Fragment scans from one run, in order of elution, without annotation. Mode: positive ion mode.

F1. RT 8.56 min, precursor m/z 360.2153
peak,Mass,RA %
1,164.0773,12
2,163.0743,100
3,106.0361,7
4,105.0337,34

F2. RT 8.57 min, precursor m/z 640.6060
peak,Mass,RA %
1,625.5091,17
2,624.5098,54
3,623.5081,100
4,535.4847,11
5,385.3651,18
6,371.2278,25
7,341.3391,21
8,338.1039,9
9,327.2139,8
10,272.2049,9
11,270.7242,9
12,233.1725,12
13,231.1971,9
14,221.1383,21
15,203.1646,9
16,189.1220,11
17,185.1349,13
18,177.1110,15
19,134.0867,10
20,133.0862,24
21,117.0918,13
22,97.0649,8

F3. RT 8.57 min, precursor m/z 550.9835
peak,Mass,RA %
1,549.4281,42
2,548.9274,86
3,548.4252,100
4,543.3915,23
5,542.8895,28
6,542.3914,34
7,540.9135,38
8,540.4147,54
9,539.9125,98
10,301.2158,12
11,299.2391,9
12,298.7413,12
13,269.7167,8
14,243.1740,15
15,233.1735,10
16,232.1966,9
17,231.1948,15
18,214.1528,9
19,175.1316,15
20,173.1531,56
21,117.0902,18
22,115.1118,32

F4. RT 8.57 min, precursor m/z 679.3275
peak,Mass,RA %
1,677.4658,5
2,662.6362,3
3,367.1421,11
4,366.1376,29
5,365.1348,100
6,338.1069,11
7,337.1045,49
8,243.1725,4
9,231.1920,5
10,189.1630,4
11,173.1568,3
12,118.0943,4

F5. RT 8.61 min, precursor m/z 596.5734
peak,Mass,RA %
1,594.4837,7
2,581.4888,11
3,580.4858,47
4,579.4816,100
5,563.4330,4
6,562.5180,5
7,491.4215,5
8,385.3639,10
9,354.6915,4
10,341.3360,18
11,327.2013,20
12,283.1530,4
13,265.1636,4
14,233.0740,4
15,221.1386,10
16,177.1109,11
17,173.1643,4
18,133.0866,13
19,124.0840,5
20,119.0881,4
21,117.0896,4
22,95.0463,4

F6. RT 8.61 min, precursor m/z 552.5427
peak,Mass,RA %
1,550.6276,12
2,550.4094,9
3,537.4681,10
4,536.4575,34
5,535.4567,100
6,447.4100,7
7,385.3671,12
8,341.3414,26
9,283.1723,42
10,279.1636,8
11,239.1472,11
12,232.1943,11
13,231.1989,9
14,221.1341,8
15,214.1569,7
16,185.1336,7
17,177.1109,27
18,175.1163,7
19,173.1520,20
20,133.0852,27
21,127.1479,7
22,117.0899,11

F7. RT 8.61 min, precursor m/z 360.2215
peak,Mass,RA %
1,164.0788,12
2,163.0751,100
3,105.0332,33

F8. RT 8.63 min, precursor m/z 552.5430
peak,Mass,RA %
1,550.6245,3
2,550.4816,4
3,550.3533,4
4,549.4249,3
5,537.4673,8
6,536.4582,48
7,535.4579,100
8,520.4099,4
9,491.4279,9
10,385.3643,5
11,341.3384,14
12,337.1073,3
13,283.1741,33
14,221.1369,5
15,214.1575,6
16,185.1431,3
17,178.1122,3
18,177.1090,10
19,173.1527,7
20,133.0846,15
21,105.0704,3
22,97.0277,3

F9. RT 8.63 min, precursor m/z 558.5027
peak,Mass,RA %
1,556.4523,100
2,555.9194,43
3,551.0595,40
4,542.7462,49
5,538.4794,43
6,438.7762,45
7,353.1915,38
8,340.2789,38
9,337.1066,36
10,326.2085,40
11,297.2493,40
12,244.8410,47
13,242.1821,36
14,233.1756,45
15,228.1646,40
16,222.8206,40
17,209.1190,40
18,173.1569,41
19,167.0977,45
20,163.1136,36
21,147.1178,47
22,117.0885,38

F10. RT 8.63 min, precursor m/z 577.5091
peak,Mass,RA %
1,575.4578,28
2,575.4200,17
3,571.9083,19
4,571.4133,23
5,569.9348,22
6,569.4353,71
7,568.9342,100
8,566.8670,14
9,510.8929,14
10,453.8249,12
11,366.1370,16
12,338.1075,15
13,337.0975,27
14,298.7371,19
15,263.1010,11
16,262.1119,11
17,231.1910,19
18,215.1682,11
19,173.1510,33
20,135.1201,14
21,117.0893,20
22,115.1144,25

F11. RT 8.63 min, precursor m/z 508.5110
peak,Mass,RA %
1,493.4348,7
2,492.4340,32
3,491.4277,100
4,477.9055,4
5,466.8565,4
6,447.4015,5
7,438.2974,5
8,385.3726,3
9,341.3413,7
10,309.2138,3
11,283.1818,4
12,239.1494,19
13,221.1341,8
14,209.1205,3
15,195.1233,6
16,183.2074,4
17,177.1142,6
18,157.1263,4
19,155.1908,4
20,151.0995,4
21,133.0857,20
22,133.0642,4

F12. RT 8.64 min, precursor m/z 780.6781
peak,Mass,RA %
1,778.9058,42
2,778.7733,47
3,778.6727,45
4,777.5170,100
5,617.4128,40
6,591.5267,45
7,497.3627,48
8,449.2748,40
9,347.2718,63
10,337.1004,88
11,269.7185,52
12,233.1697,47
13,231.1935,92
14,223.0878,38
15,181.1127,38
16,175.1636,38
17,175.1337,57
18,174.1539,72
19,173.1507,73
20,147.1202,38
21,117.0899,75
22,115.1105,72

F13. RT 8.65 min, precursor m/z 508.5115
peak,Mass,RA %
1,493.4382,7
2,492.4347,27
3,491.4297,100
4,467.3552,4
5,385.3662,5
6,341.3419,5
7,253.2880,11
8,240.1481,5
9,239.1491,14
10,221.1349,3
11,177.1145,7
12,134.0914,4
13,133.0857,11
14,117.0875,3

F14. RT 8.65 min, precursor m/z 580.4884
peak,Mass,RA %
1,578.9525,16
2,578.4471,36
3,577.9487,100
4,577.4453,61
5,572.4137,12
6,571.9125,23
7,571.4114,24
8,570.4400,13
9,569.9355,17
10,569.4370,37
11,568.9341,37
12,405.3309,7
13,330.2372,7
14,327.7620,8
15,298.7404,13
16,269.7167,13
17,233.1731,9
18,231.1939,13
19,174.1521,10
20,173.1534,29
21,117.0903,9
22,115.1114,11

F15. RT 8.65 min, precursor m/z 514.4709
peak,Mass,RA %
1,512.3592,54
2,494.4276,76
3,485.9190,59
4,481.3674,51
5,479.3891,62
6,477.3931,51
7,418.3589,54
8,292.2116,65
9,219.1176,54
10,209.1192,51
11,201.0674,57
12,193.1188,57
13,177.0882,100
14,175.1348,54
15,168.0822,54
16,166.1237,57
17,151.1116,57
18,125.0983,59
19,119.0990,87
20,99.0455,78
21,90.0546,57

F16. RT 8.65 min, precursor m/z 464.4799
peak,Mass,RA %
1,460.7680,4
2,449.4134,4
3,448.4094,30
4,447.4030,100
5,446.7039,3
6,341.3484,6
7,339.9308,4
8,311.2863,5
9,289.2149,5
10,273.1604,3
11,255.2753,4
12,253.2955,5
13,221.1382,3
14,196.1256,4
15,195.1223,34
16,177.1115,9
17,172.1038,4
18,149.1263,3
19,133.0882,9
20,130.9991,4
21,127.1502,4

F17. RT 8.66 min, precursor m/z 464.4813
peak,Mass,RA %
1,449.4084,7
2,448.4070,27
3,447.4037,100
4,341.3378,4
5,196.1264,5
6,195.1222,35
7,183.2066,3
8,177.1124,7
9,151.0961,3
10,134.0891,4
11,133.0856,10

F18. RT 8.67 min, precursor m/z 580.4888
peak,Mass,RA %
1,578.9524,16
2,578.4509,46
3,577.9481,100
4,577.4465,88
5,572.4148,10
6,571.9124,18
7,571.4081,25
8,570.4396,7
9,569.9391,26
10,569.4361,40
11,568.9338,66
12,298.7387,9
13,289.2350,6
14,269.7177,18
15,243.1736,6
16,241.1981,10
17,233.1755,17
18,231.1929,15
19,214.1544,11
20,173.1530,28
21,117.0912,11
22,115.1108,13

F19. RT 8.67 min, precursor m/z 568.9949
peak,Mass,RA %
1,566.4694,11
2,463.3675,11
3,405.3133,17
4,372.2515,14
5,349.2590,11
6,327.7608,12
7,301.2167,19
8,299.2420,14
9,290.2375,11
10,289.2346,16
11,272.1980,21
12,270.2156,13
13,269.7167,46
14,243.1757,16
15,233.1756,30
16,231.1959,28
17,214.1541,32
18,175.1332,22
19,173.1529,100
20,159.1383,11
21,117.0890,41
22,115.1106,36

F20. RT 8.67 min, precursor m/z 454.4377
peak,Mass,RA %
1,452.4786,23
2,437.3804,38
3,436.3774,100
4,416.3563,11
5,408.3747,7
6,397.3842,9
7,328.1110,7
8,245.1990,9
9,207.1715,7
10,179.1061,25
11,178.1232,7
12,154.1233,9
13,148.0783,7
14,146.0721,7
15,143.1087,8
16,136.0833,10
17,135.1180,7
18,133.0932,10
19,123.1159,8
20,114.0907,8
21,113.0617,8
22,107.0813,9

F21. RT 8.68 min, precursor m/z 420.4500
peak,Mass,RA %
1,404.3802,36
2,403.3782,100
3,342.3501,6
4,341.3463,8
5,338.1186,8
6,337.1003,18
7,298.3096,7
8,253.2843,5
9,239.1534,6
10,238.1767,6
11,229.1659,5
12,204.1919,6
13,169.1934,8
14,167.1812,5
15,163.0782,6
16,156.1832,7
17,152.0994,8
18,151.0959,77
19,149.0631,5
20,134.0891,6
21,133.0865,24
22,103.9749,6

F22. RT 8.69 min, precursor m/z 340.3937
peak,Mass,RA %
1,338.2979,7
2,338.1074,100
3,338.0237,6
4,337.1104,7
5,311.0136,6
6,301.1355,6
7,291.1996,6
8,270.0934,7
9,249.2504,6
10,194.1698,6
11,177.0898,7
12,163.0751,96
13,105.0321,31

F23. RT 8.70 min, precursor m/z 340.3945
peak,Mass,RA %
1,338.1078,100
2,337.1032,6
3,320.8304,9
4,307.1966,7
5,275.1158,6
6,164.0724,6
7,163.0747,52
8,105.0331,47

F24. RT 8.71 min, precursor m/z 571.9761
peak,Mass,RA %
1,570.4375,18
2,569.9365,42
3,569.4342,91
4,568.9350,74
5,330.2401,15
6,301.7178,13
7,301.2165,18
8,298.7394,26
9,289.2367,25
10,272.1954,24
11,269.7184,42
12,243.1759,32
13,241.1980,17
14,233.1745,23
15,231.1961,41
16,214.1553,37
17,175.1304,19
18,174.1562,24
19,173.1530,100
20,117.0900,27
21,115.1103,47
22,115.0734,13

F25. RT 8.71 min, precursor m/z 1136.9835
peak,Mass,RA %
1,1134.1483,37
2,1121.8760,31
3,1121.8152,40
4,1119.8234,42
5,611.3125,37
6,563.4219,38
7,405.3272,37
8,377.1816,38
9,365.1428,31
10,347.2859,50
11,247.1862,38
12,233.1697,27
13,231.1967,100
14,173.1517,37
15,117.0875,67
16,115.1094,46

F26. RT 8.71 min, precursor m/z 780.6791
peak,Mass,RA %
1,780.6774,21
2,778.6283,27
3,774.5554,22
4,772.5828,42
5,740.1223,18
6,719.4787,18
7,582.9061,16
8,371.2386,30
9,365.1369,58
10,343.0280,16
11,337.1036,22
12,283.2628,24
13,279.1770,17
14,233.1725,93
15,231.2383,16
16,231.1969,67
17,211.1308,16
18,175.1301,38
19,173.1534,100
20,157.1222,16
21,117.0893,61
22,115.1113,64

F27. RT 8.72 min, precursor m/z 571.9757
peak,Mass,RA %
1,570.4396,10
2,569.9401,30
3,569.4343,58
4,568.9338,53
5,330.2403,13
6,299.2412,10
7,298.7415,19
8,289.2348,16
9,272.6999,13
10,272.1964,28
11,270.2231,13
12,269.7192,29
13,243.1751,22
14,233.1743,21
15,231.1950,44
16,214.1551,21
17,185.1349,10
18,175.1329,19
19,174.1563,15
20,173.1539,100
21,117.0905,11
22,115.1114,43

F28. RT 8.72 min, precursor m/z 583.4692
peak,Mass,RA %
1,581.9324,3
2,581.4302,21
3,580.9285,73
4,580.4265,100
5,579.9253,63
6,572.9171,4
7,572.4158,10
8,571.9131,14
9,571.4111,7
10,330.7401,3
11,330.2406,3
12,301.2165,5
13,272.6978,3
14,272.1964,5
15,243.1747,6
16,231.1944,5
17,214.1542,4
18,173.1526,9
19,115.1109,5

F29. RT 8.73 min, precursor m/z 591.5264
peak,Mass,RA %
1,589.4186,49
2,588.9093,46
3,588.5452,35
4,588.4108,100
5,587.9153,48
6,584.4596,41
7,583.4622,48
8,582.9504,47
9,582.6633,34
10,580.4084,55
11,579.4067,27
12,550.3135,33
13,337.1013,42
14,335.2167,32
15,298.7391,28
16,283.2567,29
17,280.1855,30
18,241.2087,36
19,233.0862,28
20,227.1977,51
21,173.1525,50
22,115.1109,42

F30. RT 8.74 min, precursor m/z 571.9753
peak,Mass,RA %
1,570.4371,17
2,569.9341,33
3,569.4365,77
4,568.9327,83
5,347.2806,14
6,337.1007,13
7,327.7616,12
8,299.2454,14
9,298.7428,24
10,291.2140,12
11,272.1960,23
12,269.7172,27
13,243.1746,24
14,233.1748,38
15,231.1958,42
16,214.1548,34
17,185.1348,18
18,175.1327,22
19,174.1556,23
20,173.1535,100
21,117.0918,17
22,115.1111,33

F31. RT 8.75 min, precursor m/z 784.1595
peak,Mass,RA %
1,782.5946,17
2,782.0990,29
3,781.5969,93
4,781.3731,4
5,781.0953,100
6,780.5940,81
7,775.0710,5
8,772.5822,5
9,487.3302,4
10,429.2806,5
11,370.2548,4
12,365.1364,16
13,311.2186,3
14,233.1733,4
15,231.1949,12
16,175.1314,6
17,174.1566,6
18,173.1541,22
19,159.1382,4
20,117.0904,13
21,116.1195,5
22,115.1099,13

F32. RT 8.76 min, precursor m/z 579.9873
peak,Mass,RA %
1,578.4517,31
2,577.9496,73
3,577.4476,100
4,572.4144,5
5,571.9128,13
6,571.4139,22
7,570.4390,6
8,569.9361,12
9,569.4374,33
10,568.9341,43
11,330.2378,4
12,327.7596,5
13,301.2180,4
14,298.7391,5
15,272.1961,4
16,269.7191,4
17,243.1748,5
18,233.1733,6
19,231.1945,7
20,173.1529,22
21,117.0906,8
22,115.1114,9

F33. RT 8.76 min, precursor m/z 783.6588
peak,Mass,RA %
1,782.0987,15
2,781.5948,55
3,781.0982,100
4,780.5952,81
5,775.0660,3
6,365.1358,7
7,233.1740,4
8,231.1944,6
9,174.1584,4
10,173.1530,16
11,117.0898,14
12,115.1121,7

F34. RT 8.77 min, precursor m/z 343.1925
peak,Mass,RA %
1,341.0891,5
2,311.2313,4
3,294.1898,5
4,217.1416,4
5,170.9660,4
6,165.0819,7
7,164.0770,13
8,163.0754,100
9,145.0993,5
10,125.1028,5
11,106.0403,9
12,105.0327,37

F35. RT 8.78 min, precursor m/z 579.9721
peak,Mass,RA %
1,578.4477,28
2,577.9465,69
3,577.4454,100
4,572.4081,5
5,571.9144,14
6,571.4101,21
7,570.4411,6
8,569.9371,16
9,569.4341,42
10,568.9344,50
11,561.5050,7
12,560.5006,21
13,289.2337,6
14,272.1947,8
15,269.7208,8
16,260.2362,6
17,233.1723,14
18,231.1953,12
19,175.1329,9
20,173.1535,32
21,117.0906,11
22,115.1108,12

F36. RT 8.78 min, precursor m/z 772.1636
peak,Mass,RA %
1,764.0523,24
2,533.3801,19
3,443.8470,20
4,405.3217,26
5,365.1385,20
6,349.2571,20
7,337.1036,48
8,336.7802,17
9,328.2668,25
10,291.2113,20
11,289.2390,37
12,269.7143,22
13,248.1906,16
14,233.1718,23
15,232.1977,20
16,231.1935,43
17,175.1334,26
18,173.1533,100
19,159.1374,19
20,117.0898,23
21,115.1125,43
22,101.0961,25

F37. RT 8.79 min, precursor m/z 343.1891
peak,Mass,RA %
1,341.2644,5
2,340.3934,4
3,307.2071,8
4,175.9567,7
5,164.0777,12
6,163.0751,100
7,155.9597,6
8,143.1135,7
9,139.8266,6
10,124.1196,6
11,107.9699,6
12,106.0359,5
13,105.0331,40

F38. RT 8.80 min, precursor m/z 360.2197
peak,Mass,RA %
1,164.0786,10
2,163.1086,3
3,163.0754,100
4,106.0361,3
5,105.0333,35

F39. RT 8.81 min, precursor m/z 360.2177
peak,Mass,RA %
1,164.0785,12
2,163.0749,100
3,105.0333,15

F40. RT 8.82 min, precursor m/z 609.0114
peak,Mass,RA %
1,607.4661,39
2,606.9692,100
3,606.4706,94
4,601.4213,20
5,600.9341,15
6,598.9649,14
7,598.4555,38
8,597.9521,31
9,483.3845,9
10,467.3678,10
11,414.8120,10
12,356.7763,12
13,327.7555,15
14,295.2264,16
15,267.1569,9
16,261.2081,8
17,251.1857,10
18,234.1831,9
19,227.1986,8
20,174.1503,8
21,173.1532,20
22,127.1501,8

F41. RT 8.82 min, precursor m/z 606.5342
peak,Mass,RA %
1,604.4636,31
2,600.9222,23
3,600.4296,53
4,598.9543,27
5,598.4549,58
6,597.9536,40
7,595.9418,20
8,575.4387,23
9,387.2718,20
10,378.9286,20
11,366.1323,39
12,365.1342,100
13,337.1103,30
14,301.2320,18
15,289.1539,18
16,272.2001,18
17,267.1571,28
18,261.1086,23
19,241.2146,18
20,240.9738,19
21,173.1552,64
22,115.1102,24

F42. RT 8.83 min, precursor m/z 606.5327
peak,Mass,RA %
1,603.4175,19
2,600.9285,40
3,600.4399,38
4,598.9579,65
5,598.4553,100
6,597.9520,90
7,371.2383,15
8,365.1385,47
9,356.7792,23
10,337.1043,17
11,299.2568,19
12,298.7372,34
13,273.1917,27
14,267.1631,21
15,261.1083,20
16,255.2357,17
17,243.1706,15
18,231.1948,21
19,175.1347,26
20,173.1535,59
21,117.0918,26
22,115.1106,27

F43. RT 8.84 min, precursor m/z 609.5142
peak,Mass,RA %
1,607.9680,15
2,607.4683,61
3,607.1202,7
4,606.9695,100
5,606.4679,65
6,601.4294,11
7,600.9345,16
8,600.4347,22
9,598.9536,22
10,598.4553,27
11,597.9520,25
12,366.1371,10
13,337.1063,8
14,269.7190,13
15,241.2086,8
16,233.1742,7
17,183.1009,9
18,175.1344,7
19,173.1524,18
20,171.1400,10
21,117.0921,11
22,115.1115,20

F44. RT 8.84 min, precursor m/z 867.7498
peak,Mass,RA %
1,866.1926,24
2,865.7259,22
3,865.6251,27
4,865.5608,17
5,864.7162,16
6,863.6082,19
7,859.6127,19
8,673.4667,16
9,543.3846,18
10,407.2905,16
11,371.2422,26
12,365.1398,26
13,291.2195,24
14,289.2427,29
15,284.2655,18
16,283.2610,54
17,233.1718,41
18,231.1933,43
19,175.1353,63
20,173.1534,100
21,117.0901,83
22,115.1113,55

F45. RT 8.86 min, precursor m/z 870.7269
peak,Mass,RA %
1,869.1642,44
2,868.6589,77
3,868.1559,97
4,867.6557,100
5,862.8661,5
6,793.5513,6
7,407.3025,6
8,365.1375,5
9,291.2136,7
10,255.2244,10
11,250.1991,6
12,234.1812,11
13,233.1721,13
14,231.1943,15
15,219.1411,5
16,176.1412,5
17,175.1338,11
18,174.1551,9
19,173.1526,24
20,164.0800,6
21,117.0896,13
22,115.1106,21

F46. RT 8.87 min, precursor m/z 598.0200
peak,Mass,RA %
1,596.4925,29
2,463.3555,22
3,430.2844,19
4,347.2793,31
5,330.2454,17
6,327.7630,23
7,301.2171,24
8,299.2411,35
9,298.7414,42
10,289.2386,28
11,272.1980,29
12,269.7183,59
13,250.2005,22
14,243.1770,23
15,241.1973,27
16,233.1739,43
17,231.1951,38
18,175.1317,27
19,174.1561,19
20,173.1535,100
21,117.0910,30
22,115.1132,33

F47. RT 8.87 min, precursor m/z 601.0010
peak,Mass,RA %
1,599.4544,32
2,598.9608,51
3,598.4529,100
4,597.9559,71
5,543.3909,27
6,366.1382,18
7,357.2852,17
8,330.2374,23
9,299.2421,22
10,298.7411,27
11,269.7209,19
12,233.1757,40
13,232.1934,19
14,231.1936,55
15,214.1552,29
16,175.1303,22
17,174.1565,31
18,173.1530,92
19,141.1112,24
20,117.0908,19
21,116.1145,24
22,115.1113,46

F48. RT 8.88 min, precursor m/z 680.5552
peak,Mass,RA %
1,678.5145,4
2,665.4632,4
3,664.4566,14
4,663.4554,34
5,607.3879,4
6,495.2689,7
7,440.2048,6
8,439.2015,17
9,383.1408,13
10,371.2470,3
11,366.1380,22
12,365.1349,100
13,339.1094,4
14,338.1070,12
15,337.1056,38
16,327.0774,12

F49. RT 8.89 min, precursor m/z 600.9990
peak,Mass,RA %
1,599.4551,15
2,598.9563,59
3,598.4549,100
4,597.9534,84
5,405.3205,14
6,365.1331,18
7,347.2775,13
8,298.7430,19
9,289.2353,14
10,270.2195,14
11,269.7184,25
12,243.1755,35
13,234.1821,13
14,233.1731,29
15,231.1951,36
16,214.1557,20
17,185.1339,15
18,175.1339,18
19,174.1579,15
20,173.1539,88
21,117.0902,15
22,115.1111,54

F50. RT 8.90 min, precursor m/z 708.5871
peak,Mass,RA %
1,666.4593,4
2,665.4497,6
3,664.4553,11
4,663.4551,27
5,607.3953,6
6,496.2689,10
7,495.2652,11
8,441.2119,6
9,440.2097,6
10,439.2016,28
11,402.3383,3
12,384.1434,4
13,383.1429,17
14,379.3043,3
15,366.1393,28
16,365.1358,100
17,328.0796,6
18,327.0770,12
19,307.1064,4
20,251.0487,5
21,150.9943,4
22,141.1178,3

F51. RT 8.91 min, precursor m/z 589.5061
peak,Mass,RA %
1,587.7455,15
2,587.1026,10
3,586.7851,11
4,586.4293,10
5,580.9263,11
6,552.4959,9
7,350.2640,11
8,349.2569,23
9,337.1034,12
10,291.2175,33
11,289.2349,10
12,283.2665,16
13,234.1789,19
14,233.1731,33
15,231.1970,24
16,176.1361,11
17,175.1331,24
18,174.1563,11
19,173.1532,100
20,157.1261,9
21,117.0902,41
22,115.1096,32

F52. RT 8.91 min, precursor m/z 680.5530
peak,Mass,RA %
1,665.4601,11
2,664.4556,46
3,663.4534,69
4,607.3915,11
5,496.2654,6
6,495.2644,14
7,440.2042,17
8,439.2024,34
9,384.1432,15
10,383.1379,47
11,367.1406,5
12,366.1367,28
13,365.1346,100
14,339.1110,5
15,338.1088,17
16,337.1036,52
17,328.0775,5
18,327.0785,25
19,307.1170,6
20,251.0400,9
21,243.1761,5
22,233.1809,5

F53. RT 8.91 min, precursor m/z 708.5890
peak,Mass,RA %
1,706.1493,4
2,704.4835,4
3,665.4543,5
4,664.4560,20
5,663.4537,40
6,662.5515,4
7,608.3882,5
8,607.3875,3
9,551.3258,4
10,496.2659,9
11,495.2661,17
12,440.2023,15
13,439.2015,26
14,384.1408,4
15,383.1390,42
16,367.1439,5
17,366.1398,24
18,365.1359,100
19,327.0770,14
20,307.0986,3

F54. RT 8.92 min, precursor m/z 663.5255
peak,Mass,RA %
1,654.6277,13
2,609.3953,19
3,608.3890,39
4,607.3934,52
5,551.3389,30
6,440.2054,32
7,439.2023,53
8,384.1378,16
9,383.1409,60
10,360.9491,13
11,328.0833,16
12,327.0758,100
13,325.1988,17
14,324.2254,13
15,301.0868,13
16,272.1973,13
17,251.0423,40
18,243.1730,15
19,214.1583,13
20,185.1340,26
21,173.1531,23
22,97.0648,13

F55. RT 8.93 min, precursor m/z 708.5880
peak,Mass,RA %
1,705.4811,5
2,665.4591,6
3,664.4532,24
4,663.4518,46
5,608.3909,6
6,607.3881,7
7,498.2671,3
8,496.2644,11
9,495.2632,24
10,441.2098,4
11,440.2093,6
12,439.2030,34
13,384.1426,15
14,383.1395,21
15,367.1406,4
16,366.1386,33
17,365.1353,100
18,328.0803,3
19,327.0774,25
20,251.0428,5
21,173.1536,5

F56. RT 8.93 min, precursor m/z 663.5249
peak,Mass,RA %
1,661.4647,14
2,608.3920,26
3,607.3923,47
4,551.3358,18
5,496.2650,23
6,495.2684,12
7,440.2043,21
8,439.2008,62
9,384.1425,13
10,383.1408,100
11,328.0810,16
12,327.0777,95
13,266.8516,16
14,251.0474,25
15,243.1775,12
16,234.1788,12
17,233.1751,13
18,214.1483,17
19,175.1282,12
20,174.1570,16
21,173.1550,18
22,115.1103,14

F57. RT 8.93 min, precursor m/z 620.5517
peak,Mass,RA %
1,618.4774,36
2,618.4489,31
3,618.4136,43
4,617.9321,53
5,617.7943,35
6,617.4337,100
7,616.9268,95
8,612.9758,34
9,612.9099,21
10,611.9689,60
11,471.3963,21
12,366.1424,22
13,365.1356,21
14,337.1070,29
15,298.7384,25
16,281.1325,45
17,233.1693,36
18,231.1977,31
19,214.1514,21
20,175.1304,33
21,173.1509,26
22,115.1108,40

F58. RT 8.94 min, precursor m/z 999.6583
peak,Mass,RA %
1,819.3918,4
2,686.4372,10
3,685.4336,11
4,532.4106,3
5,355.0692,3
6,338.1093,21
7,337.1035,100
8,336.8398,3

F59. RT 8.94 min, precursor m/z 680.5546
peak,Mass,RA %
1,665.4595,12
2,664.4573,48
3,663.4536,100
4,608.3961,5
5,607.3899,11
6,551.3277,4
7,496.2698,5
8,495.2640,15
9,440.2071,9
10,439.2027,33
11,384.1453,11
12,383.1402,45
13,366.1397,15
14,365.1349,64
15,338.1078,8
16,337.1043,22
17,328.0797,5
18,327.0774,28
19,307.1080,6
20,251.0465,5

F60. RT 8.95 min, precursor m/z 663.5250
peak,Mass,RA %
1,661.4651,11
2,608.3922,36
3,607.3891,54
4,552.3305,9
5,551.3204,14
6,495.2666,14
7,440.2053,18
8,439.2033,43
9,384.1413,19
10,383.1400,100
11,328.0801,22
12,327.0780,61
13,307.1064,17
14,289.2377,11
15,269.2495,8
16,251.0441,30
17,233.1746,15
18,231.1917,8
19,214.1526,10
20,176.1404,9
21,117.0917,8
22,115.1094,9

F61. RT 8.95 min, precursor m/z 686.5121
peak,Mass,RA %
1,684.6315,48
2,684.4980,50
3,683.1961,41
4,666.4601,100
5,612.4149,56
6,602.4761,44
7,441.2116,39
8,417.7935,36
9,384.1454,50
10,328.0787,77
11,289.2334,41
12,273.2056,38
13,267.1552,36
14,264.1856,36
15,261.7078,58
16,252.0327,39
17,237.2446,45
18,235.1620,71
19,233.1737,36
20,214.1508,38
21,206.1408,44
22,157.1208,48

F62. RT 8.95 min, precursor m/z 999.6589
peak,Mass,RA %
1,687.4323,3
2,686.4407,13
3,685.4363,18
4,339.1107,12
5,338.1078,19
6,337.1042,100

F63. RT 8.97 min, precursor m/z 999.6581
peak,Mass,RA %
1,686.4448,8
2,685.4424,15
3,338.1097,23
4,337.2043,3
5,337.1049,100

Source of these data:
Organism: Homo sapiens
Instrument: maXis
Preparation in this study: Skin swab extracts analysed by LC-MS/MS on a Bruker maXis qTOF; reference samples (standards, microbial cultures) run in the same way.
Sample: material: skin swab
Project: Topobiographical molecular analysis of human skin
